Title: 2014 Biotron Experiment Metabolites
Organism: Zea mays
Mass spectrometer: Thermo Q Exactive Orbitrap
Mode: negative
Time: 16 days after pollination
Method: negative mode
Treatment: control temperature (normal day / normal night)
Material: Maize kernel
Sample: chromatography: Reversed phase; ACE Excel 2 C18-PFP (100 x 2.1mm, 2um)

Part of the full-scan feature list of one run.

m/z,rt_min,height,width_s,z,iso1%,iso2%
329.0121,2.12,1.4e5,8,1,14,-
190.9510,2.12,1.2e5,3,-,-,-
332.9600,2.12,1.0e5,27,-,-,-
270.9599,2.12,1.2e5,28,-,-,-
203.0192,2.12,4.1e4,8,-,-,-
139.0035,2.14,5.5e4,62,-,-,-
384.0319,2.14,5.1e4,10,-,-,-
350.9941,2.14,4.7e4,8,-,-,-
198.8942,2.14,4.0e4,9,-,-,-
137.0355,2.16,1.4e5,9,-,-,-
125.0243,2.16,6.5e4,5,-,-,-
178.9491,2.16,5.5e4,13,-,-,-
432.9288,2.16,4.4e4,11,-,-,-
71.0132,2.16,1.4e5,11,-,-,-
455.1014,2.16,6.2e4,14,-,-,-
142.9749,2.16,3.8e4,16,-,-,-
101.0241,2.17,1.7e5,109,-,-,-
233.0301,2.17,7.6e4,7,-,-,-
252.9963,2.17,4.4e4,5,-,-,-
191.0875,2.18,4.7e4,5,-,-,-
272.9605,2.19,4.7e4,9,-,-,-
127.0400,2.19,4.2e4,11,-,-,-
158.9784,2.19,1.1e5,14,-,-,-
205.0354,2.19,6.7e4,13,-,-,-
272.9858,2.19,5.3e4,9,-,-,-
164.9473,2.20,1.1e5,13,-,-,-
244.9608,2.20,9.8e4,9,-,-,-
178.9774,2.20,9.7e4,15,-,-,-
334.9107,2.20,6.6e4,11,-,-,-
248.9183,2.20,6.3e4,14,-,-,-
172.9621,2.20,6.0e4,7,-,-,-
234.9622,2.20,4.4e4,8,-,-,-
204.9726,2.20,4.4e4,9,-,-,-
198.9175,2.20,4.3e4,13,-,-,-
154.9282,2.20,3.8e4,11,-,-,-
96.9597,2.20,3.7e5,16,-,-,-
231.9313,2.20,6.4e4,17,-,-,-
127.0035,2.20,4.8e4,8,-,-,-
75.0081,2.21,1.7e5,156,-,-,-
226.9272,2.21,6.5e4,14,-,-,-
128.9596,2.21,4.3e4,15,-,-,-
178.9575,2.22,8.2e4,11,-,-,-
128.9749,2.22,5.4e4,9,-,-,-
172.9403,2.22,4.5e4,15,-,-,-
146.9609,2.22,1.3e5,15,-,-,-
218.9456,2.22,1.2e5,13,-,-,-
84.9902,2.22,8.7e4,16,-,-,-
171.9410,2.22,4.7e4,16,-,-,-
320.8856,2.22,4.6e4,10,-,-,-
170.9214,2.22,4.6e4,13,-,-,-
258.9158,2.23,1.3e5,12,-,-,-
197.9399,2.23,9.6e4,16,-,-,-
173.9368,2.23,4.1e4,15,-,-,-
164.9569,2.23,4.7e5,14,-,-,-
146.9386,2.23,3.9e5,16,1,4,4
232.9443,2.23,1.1e5,10,-,-,-
326.9027,2.23,7.9e4,11,-,-,-
200.9329,2.23,7.4e4,17,-,-,-
166.9240,2.23,4.1e4,11,-,-,-
248.9602,2.24,3.5e5,11,1,6,-
152.9782,2.24,2.7e5,14,-,-,-
316.9479,2.24,1.1e5,10,-,-,-
230.9558,2.24,6.6e4,13,-,-,-
114.9898,2.24,6.4e4,14,-,-,-
304.9136,2.24,5.6e4,12,-,-,-
186.9295,2.24,5.3e4,13,-,-,-
266.9235,2.24,5.3e4,14,-,-,-
206.9723,2.24,5.2e4,11,-,-,-
308.9141,2.24,4.6e4,8,-,-,-
102.9565,2.24,2.1e5,11,-,-,-
164.9272,2.24,1.3e5,11,-,-,-
254.9262,2.24,6.7e4,8,-,-,-
215.0327,2.24,6.0e4,7,-,-,-
154.9465,2.24,4.3e4,13,-,-,-
310.9308,2.25,1.8e5,11,-,-,-
240.9282,2.25,8.1e4,11,-,-,-
104.9536,2.25,7.6e4,12,-,-,-
204.9561,2.25,5.9e4,12,-,-,-
175.9592,2.26,8.8e4,13,-,-,-
246.9447,2.26,8.2e4,11,-,-,-
378.9178,2.26,7.1e4,10,-,-,-
199.9358,2.26,5.6e4,15,-,-,-
176.9600,2.26,4.0e4,8,-,-,-
126.9793,2.26,8.4e4,12,-,-,-
224.9630,2.26,7.7e4,13,-,-,-
144.9421,2.26,5.6e4,14,-,-,-
102.9485,2.26,4.1e4,10,-,-,-
201.0375,2.27,9.6e4,5,-,-,-
147.0662,2.27,3.4e5,11,1,6,-
188.9333,2.27,4.7e4,14,-,-,-
215.0537,2.28,5.7e4,5,-,-,-
352.9189,2.28,4.1e4,6,-,-,-
116.9853,2.30,8.9e4,1,-,-,-
188.0564,2.31,4.2e4,10,-,-,-
346.9925,2.31,7.1e4,11,-,-,-
255.0121,2.31,6.6e4,5,-,-,-
360.9262,2.31,4.3e4,5,-,-,-
172.9538,2.32,7.4e4,13,-,-,-
142.0507,2.32,6.4e4,14,-,-,-
353.0101,2.33,3.5e5,12,-,-,-
